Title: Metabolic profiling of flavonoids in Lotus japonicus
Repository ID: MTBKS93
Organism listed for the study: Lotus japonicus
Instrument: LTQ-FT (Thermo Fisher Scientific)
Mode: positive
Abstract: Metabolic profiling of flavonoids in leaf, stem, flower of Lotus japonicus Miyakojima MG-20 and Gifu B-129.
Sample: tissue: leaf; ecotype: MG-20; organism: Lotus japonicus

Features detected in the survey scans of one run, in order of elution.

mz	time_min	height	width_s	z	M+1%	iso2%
250.210	15.65	4.3e4	5	-	-	-
295.151	15.65	3.5e4	8	-	-	-
814.992	15.65	2.7e4	33	-	-	-
300.107	15.66	3.4e4	10	-	-	-
575.161	15.68	1.0e5	8	1	24	-
322.151	15.68	2.8e4	8	1	15	-
376.034	15.68	1.7e4	52	1	25	-
252.218	15.70	8.9e4	25	-	-	-
295.268	15.79	6.3e4	11	-	-	-
366.171	15.79	3.0e4	7	-	-	-
294.261	15.79	2.2e4	21	-	-	-
250.210	15.86	3.9e4	11	-	-	-
295.151	15.86	2.1e4	4	-	-	-
300.107	15.90	3.7e4	5	-	-	-
272.192	15.93	2.9e4	19	-	-	-
322.296	15.93	2.0e4	101	-	-	-
295.151	15.95	5.2e4	7	-	-	-
781.265	15.95	1.9e4	9	1	29	-
295.268	16.00	6.6e4	6	-	-	-
419.114	16.01	1.8e4	8	-	-	-
325.141	16.06	3.8e4	8	1	15	-
294.261	16.08	2.1e4	6	-	-	-
353.086	16.13	2.2e4	7	-	-	-
348.130	16.14	4.2e4	8	1	8	-
401.132	16.14	3.7e4	8	1	14	-
250.210	16.19	3.8e4	18	-	-	-
295.268	16.21	6.5e4	13	-	-	-
416.143	16.26	3.7e4	8	1	15	-
295.268	16.30	6.1e4	6	1	7	-
252.218	16.34	9.6e4	47	-	-	-
250.210	16.43	3.8e4	13	-	-	-
270.096	16.45	4.5e4	4	-	-	-
272.192	16.45	2.9e4	14	-	-	-
265.140	16.46	5.7e4	4	-	-	-
1146.762	16.46	1.9e4	33	-	-	-
303.106	16.48	2.1e4	4	-	-	-
336.124	16.50	3.9e4	9	-	-	-
303.106	16.51	2.9e4	6	-	-	-
271.099	16.51	2.4e4	5	-	-	-
611.291	16.51	2.2e4	18	-	-	-
817.994	16.51	1.8e4	16	-	-	-
399.057	16.53	2.1e4	14	-	-	-
381.037	16.53	1.9e4	379	-	-	-
398.627	16.54	3.8e4	10	2	40	-
403.623	16.54	2.2e4	9	2	41	-
270.094	16.54	1.7e4	8	-	-	-
526.178	16.56	8.3e4	7	2	38	-
649.732	16.56	6.4e4	6	2	50	-
267.087	16.56	4.3e4	5	2	29	-
410.168	16.56	3.3e4	8	-	-	-
293.172	16.56	2.6e4	9	1	22	-
286.070	16.56	2.1e4	10	-	-	-
773.285	16.56	1.9e4	6	2	74	-
769.288	16.56	1.5e4	6	2	84	-
390.641	16.58	9.3e4	10	2	31	-
761.302	16.58	8.8e4	6	2	63	-
522.181	16.58	8.5e4	7	2	45	-
512.248	16.58	4.9e4	8	1	24	-
645.735	16.58	4.8e4	7	2	62	-
527.176	16.58	4.5e4	8	2	52	-
548.133	16.58	3.0e4	10	1	21	-
579.174	16.58	3.0e4	10	-	-	-
528.175	16.58	2.6e4	7	2	51	-
786.293	16.58	2.2e4	7	-	-	-
884.857	16.58	2.1e4	6	2	73	-
376.034	16.58	1.9e4	5	-	-	-
766.287	16.58	1.7e4	7	-	-	-
539.186	16.59	4.2e4	10	-	-	-
397.060	16.59	3.8e4	14	1	14	-
402.624	16.59	3.5e4	10	2	31	-
275.111	16.59	3.1e4	8	-	-	-
609.269	16.59	1.8e4	60	-	-	-
378.031	16.59	1.5e4	20	-	-	-
267.088	16.61	4.9e4	5	-	-	-
322.297	16.61	2.0e4	42	-	-	-
815.996	16.61	2.0e4	17	-	-	-
252.218	16.64	9.6e4	28	-	-	-
816.990	16.64	5.7e4	16	-	-	-
812.995	16.64	2.4e4	17	-	-	-
814.993	16.65	6.0e4	17	-	-	-
818.987	16.65	3.2e4	17	1	37	-
267.237	16.65	2.5e4	16	-	-	-
286.130	16.68	2.3e4	9	-	-	-
250.210	16.72	3.7e4	11	-	-	-
336.312	16.85	4.7e4	4	-	-	-
336.312	16.91	7.8e4	8	1	18	-
378.031	16.95	1.7e4	33	-	-	-
250.210	16.99	3.7e4	12	-	-	-
267.237	16.99	2.1e4	9	-	-	-
272.192	17.01	3.5e4	4	-	-	-
347.096	17.01	1.9e4	4	-	-	-
342.141	17.06	2.9e4	9	-	-	-
250.210	17.07	3.8e4	10	-	-	-
322.296	17.10	1.7e4	8	-	-	-
376.034	17.20	1.6e4	46	-	-	-
252.218	17.24	9.5e4	17	-	-	-
322.296	17.24	1.6e4	13	-	-	-
295.268	17.28	6.9e4	19	-	-	-
267.237	17.33	2.4e4	25	-	-	-
252.218	17.35	9.6e4	31	-	-	-
272.192	17.35	3.5e4	10	-	-	-
250.210	17.38	3.9e4	12	-	-	-
250.210	17.46	3.9e4	9	1	8	-
322.296	17.49	1.7e4	9	-	-	-
272.192	17.56	3.6e4	19	-	-	-
295.268	17.61	6.8e4	12	-	-	-
295.268	17.78	6.9e4	10	-	-	-
250.211	17.78	3.8e4	6	-	-	-
540.949	17.81	1.6e4	93	-	-	-
294.261	17.83	2.4e4	12	-	-	-
252.218	17.85	8.8e4	6	-	-	-
378.031	17.86	1.6e4	35	-	-	-
376.034	17.88	1.7e4	50	-	-	-
279.156	17.91	3.0e4	4	-	-	-
267.237	17.91	2.6e4	31	-	-	-
250.210	17.93	4.2e4	20	-	-	-
284.111	17.94	6.9e4	4	-	-	-
279.156	17.99	1.0e5	7	1	11	-
284.112	17.99	9.4e4	5	1	12	-
545.234	17.99	6.4e4	6	1	22	-
262.130	17.99	1.8e4	6	-	-	-
540.279	17.99	1.8e4	7	1	53	-
370.049	17.99	1.5e4	10	-	-	-
295.268	18.02	6.8e4	10	-	-	-
311.075	18.12	2.5e4	5	-	-	-
295.268	18.13	7.3e4	21	1	9	-
289.093	18.13	4.2e4	4	-	-	-
289.093	18.16	8.3e4	3	-	-	-
377.043	18.18	5.6e4	227	-	-	-
378.031	18.18	1.5e4	10	1	28	-
599.161	18.21	5.5e4	9	1	23	-
282.096	18.23	9.3e4	6	1	12	-
277.141	18.24	7.3e4	8	1	10	-
250.210	18.24	4.2e4	12	-	-	-
408.641	18.24	2.6e4	7	2	41	-
267.237	18.24	2.5e4	12	-	-	-
541.203	18.26	4.8e4	7	1	23	-
538.194	18.26	3.2e4	6	2	38	-
570.182	18.26	3.1e4	10	1	25	-
279.087	18.26	2.4e4	7	2	28	-
563.186	18.26	1.7e4	9	-	-	-
552.146	18.28	4.7e4	10	1	19	14
451.280	18.28	2.9e4	27	1	29	-
252.218	18.31	8.2e4	4	-	-	-
554.161	18.31	3.1e4	11	1	24	-
454.173	18.32	3.1e4	8	1	21	-
376.034	18.34	2.0e4	30	-	-	-
360.203	18.36	6.2e4	11	1	15	-
609.269	18.36	1.5e4	38	1	37	-
372.240	18.37	6.5e4	10	1	19	-
267.237	18.39	1.9e4	5	-	-	-
250.210	18.52	3.8e4	12	-	-	-
295.268	18.53	6.4e4	13	-	-	-
250.210	18.66	4.0e4	19	-	-	-
439.194	18.68	2.8e4	10	1	22	-
444.149	18.68	2.0e4	9	-	-	-
262.129	18.74	1.8e4	5	-	-	-
252.218	18.76	9.6e4	35	1	14	-
279.156	18.84	3.6e4	15	-	-	-
277.140	18.85	4.0e4	4	-	-	-
284.112	18.85	3.5e4	15	1	11	-
262.130	18.85	2.9e4	11	-	-	-
378.031	18.85	1.7e4	49	-	-	-
282.096	18.87	6.8e4	4	-	-	-
478.989	18.87	2.0e4	275	-	-	-
260.114	18.88	6.1e4	4	-	-	-
298.070	18.93	1.9e4	4	-	-	-
305.172	18.95	4.2e4	4	-	-	-
543.219	18.95	4.2e4	13	1	26	-
278.144	18.95	4.0e4	4	-	-	-
538.263	18.95	1.7e4	12	-	-	-
250.210	18.98	4.4e4	23	-	-	-
376.034	18.98	1.9e4	18	-	-	-
287.074	18.99	2.1e4	19	-	-	-
291.071	18.99	1.6e4	5	-	-	-
521.237	19.01	5.6e4	12	-	-	-
368.033	19.02	3.8e4	27	-	-	-
572.133	19.04	5.9e4	12	1	16	-
551.176	19.04	5.7e4	15	-	-	-
557.177	19.04	4.0e4	17	-	-	-
545.677	19.04	3.4e4	11	-	-	-
421.623	19.04	3.4e4	18	2	38	-
868.393	19.04	2.7e4	21	1	60	-
619.222	19.04	2.3e4	11	-	-	-
298.070	19.05	4.8e4	9	-	-	-
681.730	19.05	2.9e4	13	2	81	-
354.053	19.05	2.5e4	16	-	-	-
804.785	19.05	1.9e4	8	-	-	-
489.668	19.05	1.8e4	6	-	-	-
581.144	19.05	1.8e4	15	-	-	-
809.318	19.05	1.6e4	10	-	-	-
378.031	19.05	1.6e4	8	-	-	-
822.294	19.05	1.5e4	14	-	-	-
408.641	19.07	9.8e4	19	-	-	-
679.732	19.07	9.5e4	13	2	59	-
805.289	19.07	4.3e4	10	2	70	-
270.602	19.07	3.7e4	14	2	22	-
675.231	19.07	3.5e4	9	-	-	-
934.843	19.07	2.1e4	11	2	68	-
938.841	19.07	2.0e4	9	2	109	-
